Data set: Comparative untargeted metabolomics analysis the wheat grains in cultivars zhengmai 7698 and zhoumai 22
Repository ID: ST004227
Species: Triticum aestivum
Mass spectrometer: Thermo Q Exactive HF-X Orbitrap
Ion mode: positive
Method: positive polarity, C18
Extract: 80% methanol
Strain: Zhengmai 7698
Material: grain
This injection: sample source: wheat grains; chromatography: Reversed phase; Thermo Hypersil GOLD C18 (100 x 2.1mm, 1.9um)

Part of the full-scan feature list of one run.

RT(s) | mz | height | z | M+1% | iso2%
3 | 143.034 | 4.2e6 | - | - | -
13 | 143.034 | 4.9e6 | - | - | -
13 | 113.024 | 3.6e6 | - | - | -
14 | 107.049 | 3.8e6 | - | - | -
17 | 127.039 | 6.0e6 | - | - | -
19 | 113.024 | 3.6e6 | - | - | -
23 | 113.024 | 3.6e6 | - | - | -
24 | 107.049 | 3.7e6 | - | - | -
26 | 143.034 | 5.1e6 | - | - | -
31 | 280.927 | 2.6e7 | - | - | -
31 | 123.044 | 2.5e7 | 1 | 7 | -
31 | 248.901 | 2.4e7 | - | - | -
31 | 191.972 | 1.9e7 | - | - | -
31 | 281.912 | 1.7e7 | - | - | -
31 | 182.996 | 1.5e7 | - | - | -
31 | 191.118 | 1.3e7 | 1 | 12 | -
31 | 197.011 | 1.3e7 | - | - | -
31 | 118.964 | 1.3e7 | - | - | -
31 | 199.012 | 1.1e7 | - | - | -
31 | 260.921 | 1.1e7 | - | - | -
31 | 113.024 | 9.8e6 | - | - | -
31 | 336.931 | 9.4e6 | - | - | -
31 | 207.113 | 9.0e6 | 1 | 14 | -
31 | 322.916 | 8.6e6 | - | - | -
31 | 168.008 | 6.1e6 | - | - | -
31 | 234.922 | 5.9e6 | - | - | -
31 | 261.919 | 5.9e6 | - | - | -
31 | 322.952 | 5.6e6 | - | - | -
31 | 177.993 | 5.0e6 | - | - | -
31 | 186.991 | 4.8e6 | - | - | -
31 | 107.050 | 4.7e6 | - | - | -
31 | 308.935 | 4.7e6 | - | - | -
31 | 179.037 | 4.0e6 | - | - | -
31 | 234.990 | 3.3e6 | - | - | -
31 | 153.005 | 6.7e6 | - | - | -
31 | 201.007 | 5.4e6 | - | - | -
31 | 293.934 | 4.8e6 | - | - | -
31 | 143.034 | 2.2e7 | 1 | 8 | -
31 | 175.028 | 1.9e7 | - | - | -
31 | 143.002 | 1.8e7 | - | - | -
31 | 261.160 | 9.5e6 | 1 | 20 | -
31 | 145.017 | 7.8e6 | - | - | -
31 | 163.028 | 6.4e6 | - | - | -
31 | 247.013 | 6.0e6 | - | - | -
31 | 214.918 | 5.7e6 | - | - | -
31 | 136.005 | 5.3e6 | - | - | -
31 | 115.039 | 3.3e6 | - | - | -
31 | 200.984 | 3.2e6 | - | - | -
32 | 133.035 | 2.4e7 | 1 | 14 | 19
32 | 246.944 | 1.7e7 | - | - | -
32 | 125.039 | 1.6e7 | - | - | -
32 | 102.971 | 1.4e7 | - | - | -
32 | 167.023 | 1.4e7 | - | - | -
32 | 177.044 | 1.3e7 | - | - | -
32 | 248.938 | 1.1e7 | - | - | -
32 | 181.039 | 1.1e7 | - | - | -
32 | 185.042 | 9.1e6 | - | - | -
32 | 127.035 | 7.3e6 | - | - | -
32 | 278.971 | 6.4e6 | - | - | -
32 | 139.055 | 5.4e6 | - | - | -
32 | 161.013 | 4.9e6 | - | - | -
32 | 235.145 | 4.8e6 | - | - | -
32 | 216.912 | 4.8e6 | - | - | -
32 | 243.111 | 4.4e6 | - | - | -
32 | 177.008 | 4.1e6 | - | - | -
32 | 159.050 | 3.6e6 | - | - | -
32 | 264.955 | 3.5e6 | - | - | -
32 | 304.262 | 1.7e7 | 1 | 18 | -
32 | 219.113 | 6.1e6 | - | - | -
32 | 310.311 | 5.4e6 | - | - | -
32 | 366.232 | 5.0e6 | - | - | -
32 | 306.279 | 4.1e6 | 1 | 21 | -
32 | 758.571 | 4.0e6 | - | - | -
32 | 256.264 | 4.0e6 | - | - | -
32 | 203.053 | 3.4e6 | - | - | -
33 | 196.003 | 1.9e7 | - | - | -
33 | 205.134 | 2.6e7 | - | - | -
33 | 123.044 | 1.9e7 | - | - | -
33 | 173.029 | 1.5e7 | - | - | -
33 | 181.050 | 6.5e6 | 1 | 11 | -
33 | 137.060 | 3.5e6 | - | - | -
34 | 115.039 | 4.9e6 | - | - | -
34 | 124.040 | 4.3e6 | - | - | -
35 | 153.055 | 1.2e7 | 1 | 9 | -
35 | 206.137 | 3.4e6 | - | - | -
37 | 150.969 | 2.6e7 | - | - | -
37 | 145.050 | 1.5e7 | - | - | -
37 | 159.013 | 8.7e6 | - | - | -
37 | 125.024 | 4.6e6 | - | - | -
37 | 161.982 | 3.4e6 | - | - | -
37 | 113.060 | 3.3e6 | - | - | -
38 | 117.055 | 6.6e6 | - | - | -
38 | 111.044 | 6.1e6 | - | - | -
39 | 181.987 | 1.2e7 | - | - | -
39 | 129.055 | 7.9e6 | - | - | -
39 | 141.055 | 4.4e6 | - | - | -
40 | 123.044 | 1.6e7 | - | - | -
40 | 115.039 | 5.6e6 | - | - | -
41 | 139.039 | 8.2e6 | 1 | 7 | -
42 | 145.050 | 1.6e7 | - | - | -
44 | 118.943 | 1.0e7 | - | - | -
44 | 129.055 | 7.3e6 | - | - | -
46 | 140.047 | 1.0e7 | - | - | -
46 | 139.039 | 8.3e6 | - | - | -
47 | 155.070 | 1.5e7 | - | - | -
47 | 145.050 | 1.5e7 | 1 | 7 | -
48 | 149.961 | 2.4e7 | - | - | -
48 | 139.039 | 8.2e6 | - | - | -
50 | 123.044 | 1.6e7 | - | - | -
52 | 149.961 | 2.5e7 | - | - | -
55 | 189.993 | 1.5e7 | 1 | 6 | -
56 | 176.985 | 9.1e6 | - | - | -
56 | 144.998 | 5.5e6 | - | - | -
58 | 136.953 | 1.3e7 | - | - | -
58 | 167.972 | 1.0e7 | - | - | -
58 | 118.087 | 8.1e6 | - | - | -
58 | 140.068 | 4.0e6 | - | - | -
60 | 175.977 | 5.7e6 | - | - | -
61 | 227.939 | 4.8e6 | - | - | -
61 | 149.024 | 3.6e6 | - | - | -
63 | 132.958 | 2.3e7 | - | - | -
63 | 135.946 | 5.0e6 | - | - | -
63 | 217.988 | 4.2e6 | - | - | -
64 | 118.943 | 1.3e7 | - | - | -
64 | 177.956 | 8.0e6 | - | - | -
67 | 169.050 | 5.2e6 | - | - | -
67 | 152.969 | 1.9e7 | - | - | -
67 | 151.009 | 1.7e7 | - | - | -
67 | 139.951 | 1.6e7 | - | - | -
67 | 167.983 | 1.1e7 | - | - | -
67 | 138.954 | 1.0e7 | - | - | -
67 | 154.965 | 7.8e6 | - | - | -
67 | 177.025 | 5.3e6 | 1 | 12 | -
67 | 120.943 | 4.5e6 | - | - | -
67 | 140.949 | 4.2e6 | - | - | -
67 | 203.040 | 3.5e6 | - | - | -
67 | 181.999 | 3.4e6 | - | - | -
68 | 161.066 | 2.2e7 | 1 | 11 | 15
68 | 135.957 | 1.7e7 | - | - | -
68 | 253.932 | 1.1e7 | 1 | 13 | 15
68 | 165.025 | 1.1e7 | 1 | 12 | 15
68 | 121.941 | 1.0e7 | - | - | -
68 | 161.030 | 9.6e6 | 1 | 15 | 45
68 | 179.983 | 9.6e6 | - | - | -
68 | 102.010 | 8.4e6 | - | - | -
68 | 231.035 | 8.1e6 | 1 | 13 | 14
68 | 160.051 | 8.0e6 | 1 | 12 | -
68 | 165.061 | 7.3e6 | 1 | 11 | 16
68 | 178.985 | 6.9e6 | - | - | -
68 | 267.948 | 6.7e6 | 1 | 27 | 14
68 | 177.061 | 6.4e6 | - | - | -
68 | 129.040 | 6.2e6 | 1 | 11 | 14
68 | 133.999 | 6.1e6 | - | - | -
68 | 235.921 | 5.5e6 | - | - | -
68 | 161.012 | 5.2e6 | - | - | -
68 | 193.999 | 5.0e6 | - | - | -
68 | 161.972 | 4.8e6 | - | - | -
68 | 175.045 | 4.1e6 | - | - | -
68 | 249.926 | 4.0e6 | - | - | -
68 | 191.040 | 3.6e6 | - | - | -
68 | 249.046 | 3.5e6 | - | - | -
68 | 249.937 | 3.3e6 | - | - | -
68 | 120.020 | 2.5e7 | 1 | 10 | 3
68 | 146.035 | 2.4e7 | 1 | 11 | 5
68 | 137.030 | 1.9e7 | 1 | 15 | 20
68 | 163.045 | 1.8e7 | 1 | 11 | 15
68 | 200.973 | 1.2e7 | 1 | 24 | 26
68 | 117.040 | 1.1e7 | 1 | 15 | 19
68 | 134.035 | 1.1e7 | 1 | 10 | -
68 | 216.951 | 1.0e7 | - | - | -
68 | 114.988 | 9.2e6 | 1 | 14 | -
68 | 151.045 | 8.3e6 | 1 | 14 | 20
68 | 107.001 | 7.9e6 | - | - | -
68 | 143.002 | 7.5e6 | - | - | -
68 | 247.015 | 7.5e6 | 1 | 24 | 24
68 | 187.082 | 6.8e6 | - | - | -
68 | 185.066 | 6.6e6 | - | - | -
68 | 234.961 | 6.4e6 | - | - | -
68 | 123.014 | 6.2e6 | 1 | 16 | 20
68 | 148.051 | 5.7e6 | - | - | -
68 | 131.055 | 5.7e6 | 1 | 15 | 15
68 | 106.004 | 5.2e6 | - | - | -
68 | 128.025 | 5.2e6 | - | - | -
68 | 214.989 | 4.7e6 | - | - | -
68 | 221.931 | 4.4e6 | - | - | -
68 | 204.929 | 4.4e6 | 1 | 24 | -
68 | 189.025 | 4.3e6 | - | - | -
68 | 261.031 | 4.0e6 | 1 | 22 | 32
68 | 185.030 | 3.8e6 | - | - | -
68 | 259.015 | 3.5e6 | 1 | 25 | 21
68 | 148.015 | 3.2e6 | - | - | -
69 | 102.971 | 1.4e7 | - | - | -
69 | 263.942 | 8.7e6 | 1 | 15 | 14
69 | 235.947 | 7.1e6 | 1 | 16 | 15
69 | 232.923 | 6.8e6 | 1 | 17 | 49
69 | 148.976 | 5.4e6 | - | - | -
69 | 130.965 | 3.4e6 | - | - | -
70 | 116.986 | 1.6e7 | - | - | -
70 | 126.092 | 2.3e7 | 1 | 8 | -
70 | 120.981 | 1.1e7 | - | - | -
